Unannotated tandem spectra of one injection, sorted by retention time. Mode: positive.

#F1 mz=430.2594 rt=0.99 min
strong (>30%): 88.1123 430.2577
medium (5-30%): 311.2927
weak (<5%): 59.0600 88.0670 413.2245 413.2811

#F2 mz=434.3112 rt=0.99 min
strong (>30%): 434.3127
medium (5-30%): 59.0628 393.1795
weak (<5%): 119.0864 120.0890 173.1325 333.1251 398.3217

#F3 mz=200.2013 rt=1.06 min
strong (>30%): 98.9753
medium (5-30%): 140.0014 159.0319 200.1999
weak (<5%): 54.9885 56.9670 71.9523 116.9856 158.9964 177.0440

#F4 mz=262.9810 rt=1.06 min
strong (>30%): 104.9922 262.9825
medium (5-30%): 83.0013 101.0076 105.0727 109.0990 143.0625 159.1173 161.0915 180.9795 202.0810 215.0811 234.0673 245.2313

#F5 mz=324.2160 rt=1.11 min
strong (>30%): 149.0209 279.1582 324.2180
medium (5-30%): 138.0540 161.1265 168.0532 205.0876 307.2403

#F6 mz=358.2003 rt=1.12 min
strong (>30%): 256.9644 274.9766 341.0926 358.1980
medium (5-30%): 98.9750 149.0213 205.0821 281.2094 281.2484 285.2401 309.2064 309.2398 313.1422 341.2671

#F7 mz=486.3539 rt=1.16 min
strong (>30%): 88.1130 486.3538
medium (5-30%): 399.2558
weak (<5%): 451.2865 469.1840

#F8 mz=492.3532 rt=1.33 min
strong (>30%): 88.1122 492.3509
medium (5-30%): 184.0715 251.0437 307.1078 363.1705 375.2512 405.2498 419.2356 475.2924
weak (<5%): 185.0770 303.1796 457.2800 490.7678

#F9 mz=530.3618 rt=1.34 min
strong (>30%): 530.3589
medium (5-30%): 88.1119
weak (<5%): 325.2712 387.1911 389.2657 427.1873 471.2447 513.3150 528.6440

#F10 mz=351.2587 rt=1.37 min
strong (>30%): 98.9841 291.1635
medium (5-30%): 80.9716 232.9198 239.1370 268.9968 309.1729
weak (<5%): 71.0848 81.0695 95.0833 211.0956 211.1085 263.1969 277.2209

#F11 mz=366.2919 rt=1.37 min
strong (>30%): 88.1124 366.2913
medium (5-30%): 91.0567 238.2511 274.2288 330.3142 349.2939
weak (<5%): 89.0588 244.1998 310.1792 331.2567 348.2899

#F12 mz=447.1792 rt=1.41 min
strong (>30%): 267.1624 285.1721 325.1440 327.1824
medium (5-30%): 105.0344 231.0762 303.1849 327.2173 331.1332 345.2032 387.1920
weak (<5%): 149.0278 200.1349 327.0050

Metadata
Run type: pooled QC
Method: QTOF positive mode
Study: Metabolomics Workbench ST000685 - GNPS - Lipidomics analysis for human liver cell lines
